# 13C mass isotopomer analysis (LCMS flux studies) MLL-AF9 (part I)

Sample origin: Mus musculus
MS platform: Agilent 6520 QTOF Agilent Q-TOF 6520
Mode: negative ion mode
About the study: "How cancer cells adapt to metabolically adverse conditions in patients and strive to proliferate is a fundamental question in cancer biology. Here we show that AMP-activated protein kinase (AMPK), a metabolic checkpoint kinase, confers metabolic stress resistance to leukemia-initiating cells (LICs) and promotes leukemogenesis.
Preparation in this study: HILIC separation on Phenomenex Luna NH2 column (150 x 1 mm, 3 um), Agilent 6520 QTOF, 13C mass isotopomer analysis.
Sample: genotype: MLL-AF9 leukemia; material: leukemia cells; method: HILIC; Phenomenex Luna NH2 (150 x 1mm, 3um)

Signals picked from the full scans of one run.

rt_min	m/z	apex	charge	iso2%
18.10	208.534	3.7e3	-	-
18.10	269.517	2.5e3	-	-
18.10	134.046	2.5e3	-	-
18.10	573.955	2.2e3	1	58
18.10	557.980	1.6e3	-	-
18.10	380.908	1.4e3	-	-
18.10	266.087	1.3e3	-	-
18.11	484.047	5.1e3	1	-
18.11	522.031	4.8e3	1	-
18.11	260.512	3.4e3	-	-
18.11	346.058	3.4e3	-	-
18.11	274.053	2.3e3	-	-
18.11	382.101	1.4e3	-	-
18.15	360.970	3.3e3	-	-
18.15	450.876	1.8e3	-	-
18.15	347.085	1.6e3	-	-
18.15	434.898	1.5e3	-	-
18.15	577.999	1.2e3	-	-
18.20	488.271	1.2e3	-	-
18.23	479.972	5.7e3	-	-
18.23	362.051	1.3e3	-	-
18.25	463.995	2.0e3	-	-
18.25	652.042	1.4e3	-	-
18.26	515.947	3.0e3	-	-
18.26	487.280	2.7e3	-	-
18.26	553.904	2.3e3	-	-
18.26	517.938	1.8e3	-	-
18.26	652.049	1.7e3	-	-
18.26	344.034	1.6e3	-	-
18.26	327.032	1.4e3	-	-
18.28	235.180	2.1e3	-	-
18.30	344.029	1.8e3	-	-
18.31	171.138	1.3e3	-	-
18.33	249.032	3.2e3	-	-
18.33	804.061	1.5e3	-	-
18.33	358.152	1.4e3	-	-
18.33	698.049	1.3e3	-	-
18.33	311.909	1.2e3	-	-
18.36	766.106	3.6e3	1	15
18.36	156.989	1.2e3	-	-
18.38	382.548	3.0e3	-	-
18.38	402.010	1.5e3	-	-
18.40	442.129	1.5e3	-	-
18.40	197.809	1.3e3	-	-
18.41	519.931	3.3e3	-	-
18.43	327.024	1.4e3	-	-
18.43	132.937	1.3e3	-	-
18.43	502.257	1.2e3	-	-
18.45	347.086	1.5e3	-	-
18.45	376.947	1.3e3	-	-
18.46	274.051	2.3e3	-	-
18.46	444.238	1.4e3	-	-
18.50	157.121	2.1e3	-	-
18.51	744.086	1.6e3	1	-
18.51	500.655	1.5e3	-	-
18.53	288.908	1.7e3	-	-
18.55	504.939	2.4e3	-	-
18.55	346.060	2.2e3	-	-
18.55	542.900	1.5e3	-	-
18.56	402.994	4.8e3	1	-
18.56	408.009	2.6e3	-	-
18.56	619.872	2.4e3	1	-
18.56	558.872	2.2e3	1	-
18.56	657.829	2.1e3	-	-
18.56	191.018	1.5e3	-	-
18.58	617.874	4.6e3	-	-
18.58	655.831	4.2e3	-	-
18.58	158.925	3.6e3	-	-
18.58	603.905	2.2e3	-	-
18.58	601.897	2.1e3	1	-
18.58	547.940	1.3e3	-	-
18.60	565.927	4.6e3	1	18
18.60	563.930	1.6e3	-	-
18.60	729.763	1.3e3	-	-
18.60	263.004	1.3e3	-	-
18.61	639.856	2.3e3	-	-
18.63	463.971	2.3e3	-	-
18.63	217.003	1.3e3	-	-
18.66	283.263	2.1e3	-	-
18.66	134.894	1.6e3	-	-
18.73	444.234	1.5e3	-	-
18.75	487.280	3.6e3	-	-
18.75	529.288	2.4e3	-	-
18.75	132.937	1.3e3	-	-
18.80	329.092	1.5e3	-	-
18.83	195.809	1.6e3	-	-
18.85	515.282	2.2e3	-	-
18.85	472.248	2.2e3	-	-
18.86	288.067	1.4e3	-	-
18.86	270.934	1.2e3	-	-
18.88	248.884	1.5e3	-	-
18.90	171.137	1.2e3	-	-
18.91	195.032	1.4e3	-	-
18.93	388.130	2.2e3	-	-
18.93	358.155	1.5e3	-	-
18.95	327.028	1.4e3	-	-
18.95	690.166	1.3e3	-	-
18.96	108.901	3.4e3	-	-
18.98	317.094	1.4e3	-	-
19.00	347.092	1.4e3	-	-
19.00	401.197	1.2e3	-	-
19.01	513.295	2.7e3	-	-
19.03	470.255	3.9e3	-	-
19.03	489.273	2.1e3	-	-
19.03	162.838	1.7e3	-	-
19.03	531.282	1.3e3	-	-
19.05	274.051	2.3e3	-	-
19.06	329.921	1.6e3	-	-
19.06	486.248	1.6e3	-	-
19.06	535.081	1.3e3	1	-
19.06	317.097	1.3e3	-	-
19.10	260.918	3.0e3	-	-
19.10	92.927	1.4e3	-	-
19.11	664.322	1.3e3	-	-
19.13	249.033	3.0e3	-	-
19.13	444.242	1.6e3	-	-
19.13	307.077	1.4e3	-	-
19.15	246.889	2.6e3	-	-
19.15	332.697	1.9e3	-	-
19.15	132.939	1.8e3	-	-
19.15	344.032	1.6e3	-	-
19.16	488.272	1.3e3	-	-
19.18	329.089	1.5e3	-	-
19.20	168.911	1.5e3	-	-
19.20	334.694	1.4e3	-	-
19.20	372.133	1.4e3	-	-
19.21	59.014	2.1e3	-	-
19.21	196.903	1.5e3	-	-
19.23	331.104	2.2e3	-	-
19.25	471.256	1.3e3	-	-
19.26	110.898	4.0e3	-	-
19.26	444.237	1.5e3	-	-
19.26	389.119	1.3e3	-	-
19.28	132.937	1.6e3	-	-
19.30	156.988	1.7e3	-	-
19.30	248.884	1.4e3	-	-
19.31	288.908	1.6e3	-	-
19.33	471.259	1.4e3	-	-
19.33	446.232	1.2e3	-	-
19.35	521.982	5.1e3	1	-
19.35	306.855	1.2e3	-	-
19.36	258.763	1.6e3	-	-
19.38	559.937	2.5e3	-	-
19.40	330.079	1.4e3	-	-
19.40	692.165	1.2e3	-	-
19.41	329.091	1.5e3	-	-
19.43	132.938	1.6e3	-	-
19.43	334.692	1.5e3	-	-
19.46	192.954	1.3e3	-	-
19.53	332.695	1.6e3	-	-
19.55	156.944	1.7e3	-	-
19.56	347.089	1.4e3	-	-
19.58	329.918	1.5e3	-	-
19.58	304.062	1.3e3	-	-
19.60	332.915	3.0e3	-	-
19.63	517.273	1.4e3	-	-
19.65	112.895	2.5e3	-	-
19.66	325.027	2.3e3	-	-
19.71	499.278	1.3e3	-	-
19.81	270.884	1.2e3	-	-
19.83	313.907	1.6e3	-	-
19.85	192.901	1.4e3	-	-
19.86	489.273	1.7e3	-	-
19.90	486.248	1.5e3	-	-
19.90	344.031	1.4e3	-	-
19.93	358.155	1.3e3	-	-
19.93	270.935	1.2e3	-	-
19.96	248.885	1.4e3	-	-
20.00	219.845	1.2e3	-	-
20.03	311.908	1.8e3	-	-
20.03	307.078	1.2e3	-	-
20.13	283.263	1.9e3	-	-
20.15	119.034	3.5e3	-	-
20.18	136.935	5.9e3	-	-
20.18	325.028	2.3e3	-	-
20.18	335.901	1.6e3	-	-
20.18	444.238	1.5e3	-	-
20.20	168.911	1.2e3	-	-
20.21	192.902	1.4e3	-	-
20.21	344.031	1.3e3	-	-
20.25	275.933	1.2e3	-	-
20.26	274.050	1.8e3	-	-
20.28	313.907	2.0e3	-	-
20.28	472.247	1.5e3	-	-
20.28	270.931	1.2e3	-	-
20.30	283.260	1.8e3	-	-
20.33	234.918	2.4e3	-	-
20.33	331.100	1.8e3	-	-
20.35	288.909	2.0e3	-	-
20.35	162.835	1.5e3	-	-
20.36	233.923	2.8e3	-	-
20.36	214.913	2.4e3	-	-
20.38	160.841	2.2e3	-	-
20.40	338.894	1.4e3	-	-
20.41	283.265	1.4e3	-	-
20.43	513.293	1.5e3	-	-
20.45	270.879	1.4e3	-	-
20.46	331.106	1.5e3	-	-
20.46	388.130	1.4e3	-	-
20.48	217.001	1.4e3	-	-
